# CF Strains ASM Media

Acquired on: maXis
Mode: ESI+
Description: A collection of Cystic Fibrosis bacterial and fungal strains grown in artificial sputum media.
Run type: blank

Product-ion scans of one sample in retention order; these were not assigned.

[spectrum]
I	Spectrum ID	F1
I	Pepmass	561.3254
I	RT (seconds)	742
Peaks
Mz 125.0212 Int 23.3
Mz 181.0632 Int 13.2
Mz 195.1727 Int 14.2
Mz 265.2029 Int 17.8
Mz 457.2818 Int 18.3
Mz 515.3133 Int 29.0
Mz 516.3311 Int 13.2
Mz 559.3802 Int 68.5
Mz 559.5139 Int 56.0
Mz 561.3240 Int 100.0

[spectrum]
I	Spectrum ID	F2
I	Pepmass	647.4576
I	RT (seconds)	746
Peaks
Mz 125.0949 Int 20.6
Mz 134.0910 Int 18.3
Mz 244.1722 Int 18.6
Mz 264.2701 Int 20.9
Mz 479.2658 Int 33.7
Mz 535.3370 Int 100.0
Mz 536.3386 Int 33.2
Mz 591.4000 Int 42.8
Mz 591.4997 Int 20.9
Mz 647.4497 Int 91.4

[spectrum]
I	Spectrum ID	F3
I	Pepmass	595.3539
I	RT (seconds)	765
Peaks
Mz 97.0759 Int 12.3
Mz 205.1073 Int 16.6
Mz 299.2945 Int 14.2
Mz 308.1420 Int 12.3
Mz 309.3406 Int 12.3
Mz 310.3092 Int 17.8
Mz 324.2700 Int 14.7
Mz 328.3469 Int 12.8
Mz 537.3949 Int 100.0
Mz 538.4010 Int 15.6

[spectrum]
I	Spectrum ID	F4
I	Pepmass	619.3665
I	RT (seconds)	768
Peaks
Mz 169.9618 Int 23.0
Mz 175.1423 Int 21.0
Mz 289.9970 Int 22.6
Mz 309.2880 Int 20.2
Mz 333.1141 Int 20.6
Mz 351.9525 Int 39.7
Mz 358.2869 Int 21.4
Mz 540.0110 Int 24.1
Mz 573.3535 Int 23.7
Mz 619.3680 Int 100.0

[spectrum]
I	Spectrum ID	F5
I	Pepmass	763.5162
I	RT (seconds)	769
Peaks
Mz 97.0785 Int 15.9
Mz 101.0709 Int 86.8
Mz 102.1297 Int 13.0
Mz 120.9717 Int 14.2
Mz 184.0742 Int 100.0
Mz 185.0800 Int 17.6
Mz 366.3388 Int 13.8
Mz 532.6107 Int 16.1
Mz 537.3934 Int 27.4
Mz 717.5297 Int 15.9

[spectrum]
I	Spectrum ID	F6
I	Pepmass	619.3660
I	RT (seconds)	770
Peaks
Mz 261.0341 Int 17.1
Mz 264.2653 Int 16.6
Mz 333.1470 Int 17.6
Mz 400.9473 Int 18.7
Mz 477.9909 Int 27.4
Mz 555.0319 Int 16.1
Mz 579.3354 Int 17.6
Mz 616.5786 Int 25.3
Mz 617.4833 Int 17.1
Mz 619.3697 Int 100.0

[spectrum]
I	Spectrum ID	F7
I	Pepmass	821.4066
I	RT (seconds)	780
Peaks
Mz 154.1159 Int 11.6
Mz 160.0376 Int 13.1
Mz 175.1342 Int 9.7
Mz 262.1750 Int 12.3
Mz 563.3509 Int 9.5
Mz 656.5814 Int 9.7
Mz 660.4377 Int 10.9
Mz 685.4346 Int 100.0
Mz 686.4417 Int 47.9
Mz 762.4949 Int 10.4

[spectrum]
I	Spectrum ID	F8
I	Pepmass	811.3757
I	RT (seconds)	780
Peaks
Mz 148.1001 Int 11.1
Mz 152.1084 Int 11.7
Mz 184.0704 Int 14.2
Mz 200.1302 Int 17.2
Mz 610.2423 Int 12.1
Mz 667.3676 Int 11.7
Mz 685.4357 Int 100.0
Mz 686.4328 Int 20.9
Mz 766.3776 Int 11.3
Mz 808.5739 Int 32.9

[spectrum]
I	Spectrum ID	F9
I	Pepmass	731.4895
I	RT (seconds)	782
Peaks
Mz 184.0739 Int 5.7
Mz 685.4362 Int 8.7
Mz 686.4382 Int 100.0
Mz 687.4406 Int 75.3
Mz 688.4443 Int 27.7

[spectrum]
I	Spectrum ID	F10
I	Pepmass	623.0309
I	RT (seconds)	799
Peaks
Mz 121.0983 Int 20.6
Mz 125.9892 Int 20.6
Mz 292.9163 Int 20.6
Mz 312.0029 Int 20.3
Mz 393.9696 Int 28.0
Mz 455.9921 Int 21.7
Mz 477.9888 Int 51.1
Mz 540.0053 Int 87.0
Mz 558.0150 Int 23.4
Mz 623.0333 Int 100.0
